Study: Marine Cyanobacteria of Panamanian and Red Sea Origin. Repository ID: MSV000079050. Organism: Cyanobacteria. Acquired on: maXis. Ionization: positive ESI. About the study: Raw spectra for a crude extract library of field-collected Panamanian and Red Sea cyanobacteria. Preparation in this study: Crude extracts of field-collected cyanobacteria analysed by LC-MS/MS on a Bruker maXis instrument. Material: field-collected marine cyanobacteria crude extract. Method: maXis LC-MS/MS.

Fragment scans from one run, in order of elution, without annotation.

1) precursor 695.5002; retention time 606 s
133.081 / 3.2
137.106 / 3.4
141.092 / 3.8
175.109 / 3.2
185.153 / 100.0
186.157 / 21.5
187.153 / 5.1
223.131 / 3.6
224.105 / 4.2
229.177 / 3.4
234.126 / 4.4
257.029 / 4.2
286.206 / 6.8
309.278 / 25.8
310.284 / 5.0
337.868 / 4.2
371.268 / 3.1
377.229 / 3.8
381.248 / 3.1
662.447 / 5.4
679.497 / 4.0
680.469 / 10.1
681.478 / 3.7
691.450 / 4.2
692.475 / 3.0
693.424 / 3.6
693.474 / 6.5
693.916 / 3.5

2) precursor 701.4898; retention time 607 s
109.064 / 1.6
148.085 / 1.8
149.028 / 1.7
184.076 / 2.4
207.067 / 1.8
263.240 / 1.6
284.148 / 1.6
286.202 / 1.8
311.282 / 1.4
313.264 / 1.4
356.289 / 2.4
371.213 / 3.8
375.218 / 1.9
485.392 / 1.6
500.302 / 1.9
503.192 / 1.6
551.499 / 1.7
620.439 / 1.5
626.473 / 1.4
662.450 / 1.6
668.496 / 2.0
685.458 / 2.6
698.472 / 2.0
698.522 / 4.7
699.364 / 1.5
699.452 / 2.2
699.880 / 2.8
701.481 / 100.0

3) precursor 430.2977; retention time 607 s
127.088 / 35.9
137.066 / 26.0
145.098 / 19.7
191.182 / 21.1
209.126 / 19.7
223.100 / 26.9
270.913 / 29.1
283.267 / 34.1
284.270 / 38.5
319.171 / 26.0
368.316 / 29.6
371.222 / 19.7
386.319 / 27.8
395.313 / 19.3
413.359 / 21.1
427.341 / 100.0
428.273 / 68.1
428.347 / 94.1

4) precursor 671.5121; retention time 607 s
62.926 / 4.4
147.085 / 2.9
185.153 / 8.6
186.154 / 5.6
227.182 / 5.0
253.135 / 3.4
256.214 / 4.6
288.198 / 2.9
299.161 / 5.6
306.291 / 4.4
309.258 / 2.9
317.227 / 4.6
319.210 / 4.6
325.174 / 2.9
325.270 / 3.2
342.205 / 3.8
367.231 / 5.0
371.224 / 5.8
391.205 / 4.4
452.286 / 6.7
567.414 / 3.7
617.430 / 3.1
668.209 / 3.9
668.408 / 4.1
668.487 / 20.5
669.439 / 6.8
669.489 / 10.1
671.505 / 100.0

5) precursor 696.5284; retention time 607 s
133.083 / 5.5
137.097 / 6.4
143.078 / 6.1
157.103 / 5.0
185.153 / 100.0
186.156 / 25.0
187.163 / 5.1
237.108 / 7.4
265.260 / 6.7
275.194 / 5.8
291.218 / 7.6
309.279 / 67.3
310.284 / 17.4
311.285 / 4.9
347.178 / 5.3
371.227 / 20.2
391.245 / 6.6
410.314 / 6.0
432.243 / 5.0
470.328 / 5.5
622.495 / 5.9
679.492 / 18.9
680.495 / 7.0
682.468 / 4.9
693.464 / 11.8
694.384 / 7.1
694.422 / 6.4
696.527 / 56.8

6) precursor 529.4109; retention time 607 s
119.087 / 6.0
133.069 / 5.6
161.056 / 4.1
179.076 / 4.3
197.082 / 5.5
201.085 / 3.8
201.154 / 8.1
202.128 / 5.6
207.064 / 3.9
208.077 / 5.2
225.077 / 13.4
226.078 / 7.1
264.273 / 6.5
271.168 / 7.0
310.105 / 4.2
333.204 / 3.5
472.254 / 4.6
527.217 / 5.3
527.357 / 10.1
529.406 / 100.0

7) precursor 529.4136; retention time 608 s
108.082 / 4.6
163.046 / 5.0
181.081 / 3.2
181.122 / 4.8
197.078 / 3.5
207.060 / 7.6
225.075 / 17.0
226.084 / 3.6
239.017 / 4.9
267.097 / 4.7
345.168 / 4.6
355.219 / 4.3
371.208 / 4.9
372.211 / 6.2
430.283 / 4.7
446.322 / 4.4
527.299 / 3.0
527.352 / 6.9
529.408 / 100.0

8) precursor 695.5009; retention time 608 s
46.997 / 2.3
111.115 / 2.6
114.091 / 2.3
184.065 / 3.0
184.912 / 2.8
185.153 / 100.0
186.156 / 16.8
187.164 / 4.2
229.179 / 2.5
230.185 / 2.2
233.184 / 2.4
273.210 / 2.7
309.277 / 11.6
310.286 / 3.5
317.230 / 2.5
339.168 / 2.3
361.256 / 3.8
371.220 / 2.6
381.197 / 2.6
693.372 / 3.7
693.440 / 2.5
695.494 / 3.8

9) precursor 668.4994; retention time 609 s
123.119 / 6.0
137.095 / 5.3
147.121 / 5.9
185.154 / 100.0
185.227 / 5.1
186.156 / 22.8
217.178 / 9.2
244.181 / 7.9
263.163 / 5.9
297.778 / 6.2
317.194 / 7.9
318.203 / 12.3
323.263 / 5.2
332.174 / 5.5
371.225 / 5.2
373.274 / 6.6
396.273 / 6.7
403.160 / 6.0
499.271 / 7.9
515.317 / 6.3
545.301 / 7.1
552.381 / 6.5
554.374 / 6.7
640.910 / 5.9
649.552 / 5.0
651.437 / 6.5
666.469 / 24.8
668.492 / 96.6

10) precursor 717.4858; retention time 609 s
184.075 / 0.7
185.154 / 2.5
186.157 / 1.1
371.220 / 13.1
372.224 / 3.0
559.345 / 1.2
713.524 / 1.0
717.479 / 100.0

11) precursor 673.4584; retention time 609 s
137.094 / 0.7
161.084 / 0.8
163.114 / 1.1
185.153 / 1.7
186.153 / 1.8
187.160 / 1.3
265.123 / 0.8
268.113 / 0.9
288.193 / 1.1
325.159 / 0.8
353.226 / 0.9
421.256 / 1.7
451.136 / 0.6
469.340 / 0.7
513.372 / 0.9
515.323 / 2.7
531.334 / 1.3
611.400 / 1.0
653.484 / 0.9
662.994 / 0.9
665.231 / 0.8
670.505 / 2.6
670.964 / 2.0
671.440 / 3.0
671.507 / 12.2
671.725 / 0.7
671.897 / 0.7
673.450 / 100.0

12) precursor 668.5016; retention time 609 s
141.071 / 3.1
145.120 / 5.8
146.120 / 3.8
185.154 / 100.0
186.158 / 23.2
205.157 / 3.8
207.135 / 3.9
229.188 / 2.9
231.078 / 4.2
279.131 / 2.9
315.188 / 3.8
318.204 / 2.5
323.151 / 5.7
373.264 / 2.7
388.242 / 2.7
392.707 / 4.0
415.776 / 4.0
425.330 / 3.2
501.331 / 4.4
515.319 / 2.8
551.315 / 3.5
555.396 / 2.9
616.349 / 3.9
636.398 / 2.9
665.399 / 5.8
666.280 / 3.1
666.473 / 15.4
668.494 / 77.5
